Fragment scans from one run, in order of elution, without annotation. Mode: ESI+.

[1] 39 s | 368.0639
56.9651:4,84.9596:32,98.9753:6,102.0913:4,116.9855:7,183.0651:35,184.1693:100,193.0166:7,195.0325:17,211.0271:5
213.0430:15,223.0274:15,225.0750:5,239.0219:47,253.0380:18,255.0545:5,257.0327:42,267.0160:6,269.0329:6,271.0476:26
281.0327:41,299.0431:36,309.0269:7,317.0539:15,327.0373:60,327.1557:15,345.0483:69,363.0589:6

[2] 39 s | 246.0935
81.0697:5,86.0963:5,139.0726:12,141.0543:7,151.0723:63,152.0771:5,153.0881:5,163.0725:16,165.0879:100,166.0924:9
176.9715:11,181.0828:11,183.0649:33,183.0984:11,184.0683:24,185.0700:96,186.0728:17,194.9823:4,195.0985:58,196.1020:8
213.1089:5,227.1246:15,246.0941:17

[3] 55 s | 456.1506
324.1082:100,325.1113:12,456.1487:11

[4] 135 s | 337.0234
55.9346:12,79.0542:5,90.9476:4,97.0647:9,121.0282:100,121.0644:4,122.0315:4,183.9812:4,204.0627:11,238.9630:5
261.0388:5,262.0424:26,263.0443:5,318.0319:12,319.0350:4

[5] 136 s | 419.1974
191.0683:5,193.0805:4,205.0805:49,237.1066:13,249.1066:100,250.1099:6,251.0881:12,419.1983:17

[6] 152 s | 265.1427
81.0697:39,95.0489:42,95.0853:40,99.0438:40,102.0911:56,105.0696:39,119.0853:46,120.0805:53,121.0644:40,125.0053:93
127.0208:81,135.0801:88,145.1009:37,147.0801:38,159.0798:44,159.1162:53,161.0956:51,165.0906:46,166.0854:48,175.0749:98
175.1112:58,187.1113:61,201.1269:59,203.1061:73,229.1217:41,247.0572:49,247.1320:74,265.1426:100

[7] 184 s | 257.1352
102.0911:4,151.0724:88,153.0179:6,163.0724:8,165.0548:14,165.0880:100,179.0699:5,181.0492:4,183.0648:80,184.0683:4
195.0986:36,197.0805:31,225.0752:11

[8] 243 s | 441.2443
165.0908:12,243.0648:23,273.1304:16,301.1251:90,302.1285:7,441.2447:100

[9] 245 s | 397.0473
234.9684:5,271.0047:14,272.9836:5,286.9994:35,289.0151:17,290.9940:4,302.9933:7,305.0099:100,306.0127:9,310.0444:8
314.9938:15,318.9889:6,323.0205:46,324.0244:5,328.0258:68,329.0293:7,331.9969:9,333.0025:8,335.1798:4,356.0204:58
357.0235:7,369.0525:8,374.0312:57,375.0346:7,397.0463:26

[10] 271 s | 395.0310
312.9775:7,330.9892:87,331.9924:9,348.9997:85,350.0028:9,354.0051:100,355.0081:12,372.0156:9,395.0320:18

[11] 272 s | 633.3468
100.1119:3,163.0723:14,165.0877:2,177.0879:22,195.0983:4,207.0985:30,208.1016:2,209.1138:1,212.1280:1,223.1301:1
225.1092:5,239.1247:8,253.1397:4,267.0311:1,269.1353:5,283.1510:14,301.1610:6,315.1758:3,319.1984:1,378.2353:4
559.3438:2,587.3536:2,589.3303:6,605.3578:2,615.3458:8,633.3562:100

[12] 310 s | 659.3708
100.1118:4,141.0518:11,232.1301:3,250.1406:7,268.1512:8,296.1458:5,368.2032:58,369.2062:5,414.2086:3,432.2191:7
495.3027:3,559.3180:10,659.3701:100

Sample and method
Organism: Alternaria
Acquired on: Q Exactive
Preparation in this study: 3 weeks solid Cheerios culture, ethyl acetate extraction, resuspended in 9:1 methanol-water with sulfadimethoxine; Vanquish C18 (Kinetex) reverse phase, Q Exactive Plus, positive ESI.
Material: fungal culture extract
Method: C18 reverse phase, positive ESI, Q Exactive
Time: 3 weeks
Extract: ethyl acetate
Study: Chemical and Genetic Fungal Diversity
Accession: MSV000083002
